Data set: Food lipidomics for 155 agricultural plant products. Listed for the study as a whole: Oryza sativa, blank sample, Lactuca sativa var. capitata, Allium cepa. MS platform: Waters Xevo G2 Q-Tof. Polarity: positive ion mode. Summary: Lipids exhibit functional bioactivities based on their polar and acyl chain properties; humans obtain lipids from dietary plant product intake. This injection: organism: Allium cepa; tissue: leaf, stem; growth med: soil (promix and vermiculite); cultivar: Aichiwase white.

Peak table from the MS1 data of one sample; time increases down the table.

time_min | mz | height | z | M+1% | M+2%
9.59 | 1095.762 | 6.2e2 | - | - | -
9.59 | 712.488 | 3.0e2 | - | - | -
9.59 | 759.582 | 3.0e2 | - | - | -
9.60 | 690.513 | 8.2e2 | - | - | -
9.60 | 167.036 | 4.8e2 | - | - | -
9.60 | 894.551 | 4.2e2 | - | - | -
9.60 | 1032.909 | 3.2e2 | 1 | 99 | -
9.60 | 427.377 | 2.9e2 | - | - | -
9.60 | 147.933 | 9.8e2 | - | - | -
9.60 | 1098.768 | 4.9e2 | - | - | -
9.61 | 170.130 | 1.1e3 | - | - | -
9.61 | 909.531 | 4.7e2 | - | - | -
9.61 | 997.900 | 4.6e2 | 1 | 90 | -
9.61 | 190.959 | 7.6e2 | - | - | -
9.61 | 1097.774 | 1.2e3 | 1 | 41 | -
9.61 | 714.510 | 9.2e2 | - | - | -
9.61 | 241.203 | 5.7e2 | - | - | -
9.61 | 427.385 | 2.8e2 | - | - | -
9.61 | 688.495 | 2.7e2 | - | - | -
9.62 | 199.177 | 5.2e2 | - | - | -
9.62 | 1009.922 | 3.8e2 | - | - | -
9.62 | 1032.927 | 3.0e2 | 1 | 94 | 102
9.62 | 712.474 | 3.5e2 | - | - | -
9.63 | 536.434 | 8.6e2 | - | - | -
9.63 | 391.279 | 8.8e2 | - | - | -
9.63 | 129.103 | 4.1e2 | - | - | -
9.63 | 715.518 | 3.6e2 | - | - | -
9.63 | 1032.889 | 3.2e2 | - | - | -
9.63 | 805.812 | 2.8e2 | - | - | -
9.63 | 199.168 | 2.8e2 | - | - | -
9.64 | 919.848 | 4.2e2 | - | - | -
9.64 | 918.842 | 4.2e2 | - | - | -
9.64 | 715.502 | 3.8e2 | - | - | -
9.64 | 780.541 | 3.3e2 | - | - | -
9.64 | 111.092 | 3.2e2 | - | - | -
9.64 | 171.148 | 3.0e2 | - | - | -
9.65 | 338.341 | 4.8e2 | - | - | -
9.65 | 1011.848 | 2.9e2 | - | - | -
9.65 | 764.783 | 1.1e3 | 1 | 41 | -
9.65 | 1063.914 | 6.7e2 | - | - | -
9.65 | 948.875 | 3.6e2 | - | - | -
9.65 | 1050.931 | 3.2e2 | - | - | -
9.65 | 153.129 | 3.2e2 | - | - | -
9.65 | 845.792 | 2.8e2 | - | - | -
9.66 | 1023.876 | 6.8e2 | - | - | -
9.66 | 1162.958 | 4.4e2 | - | - | -
9.66 | 118.087 | 3.8e2 | - | - | -
9.66 | 1026.826 | 2.8e2 | - | - | -
9.67 | 947.678 | 1.1e3 | - | - | -
9.67 | 427.377 | 3.5e2 | - | - | -
9.68 | 948.682 | 1.3e3 | - | - | -
9.68 | 613.575 | 9.6e2 | - | - | -
9.68 | 768.745 | 9.5e2 | 1 | 78 | -
9.68 | 631.608 | 5.9e2 | - | - | -
9.68 | 630.602 | 4.7e2 | - | - | -
9.68 | 859.682 | 3.5e2 | - | - | -
9.69 | 764.767 | 7.1e2 | - | - | -
9.69 | 887.823 | 3.5e2 | - | - | -
9.71 | 747.604 | 1.4e3 | 1 | 42 | -
9.71 | 808.796 | 9.3e2 | 1 | 73 | 34
9.71 | 1111.743 | 5.1e2 | - | - | -
9.71 | 909.854 | 3.9e2 | - | - | -
9.71 | 691.498 | 3.4e2 | - | - | -
9.72 | 908.824 | 1.0e3 | - | - | -
9.72 | 188.958 | 6.4e2 | - | - | -
9.72 | 893.518 | 6.2e2 | - | - | -
9.72 | 1025.812 | 4.1e2 | - | - | -
9.73 | 1023.925 | 7.8e2 | - | - | -
9.73 | 861.825 | 7.8e2 | - | - | -
9.73 | 872.581 | 6.5e2 | - | - | -
9.73 | 880.810 | 2.9e2 | - | - | -
9.74 | 690.515 | 7.3e2 | - | - | -
9.74 | 768.733 | 6.5e2 | - | - | -
9.75 | 536.445 | 8.6e2 | - | - | -
9.75 | 147.929 | 7.0e2 | - | - | -
9.75 | 688.475 | 4.5e2 | - | - | -
9.75 | 171.152 | 3.0e2 | - | - | -
9.76 | 893.531 | 7.3e2 | - | - | -
9.76 | 537.430 | 2.8e2 | - | - | -
9.76 | 847.810 | 8.4e2 | - | - | -
9.77 | 1061.888 | 1.2e3 | - | - | -
9.77 | 906.854 | 4.8e2 | 1 | 79 | -
9.77 | 279.155 | 4.2e2 | - | - | -
9.77 | 1046.893 | 3.8e2 | - | - | -
9.77 | 758.582 | 3.5e2 | - | - | -
9.77 | 500.523 | 5.2e2 | - | - | -
9.77 | 1023.853 | 4.9e2 | - | - | -
9.77 | 209.078 | 3.9e2 | - | - | -
9.77 | 872.570 | 9.1e2 | - | - | -
9.77 | 536.437 | 7.9e2 | - | - | -
9.77 | 190.956 | 6.5e2 | - | - | -
9.77 | 241.206 | 4.7e2 | - | - | -
9.77 | 782.587 | 3.6e2 | - | - | -
9.78 | 690.502 | 7.4e2 | - | - | -
9.78 | 392.279 | 3.2e2 | - | - | -
9.79 | 391.284 | 1.6e3 | - | - | -
9.79 | 846.809 | 1.6e3 | - | - | -
9.79 | 118.090 | 5.0e2 | - | - | -
9.79 | 715.521 | 4.0e2 | - | - | -
9.79 | 908.854 | 3.4e2 | - | - | -
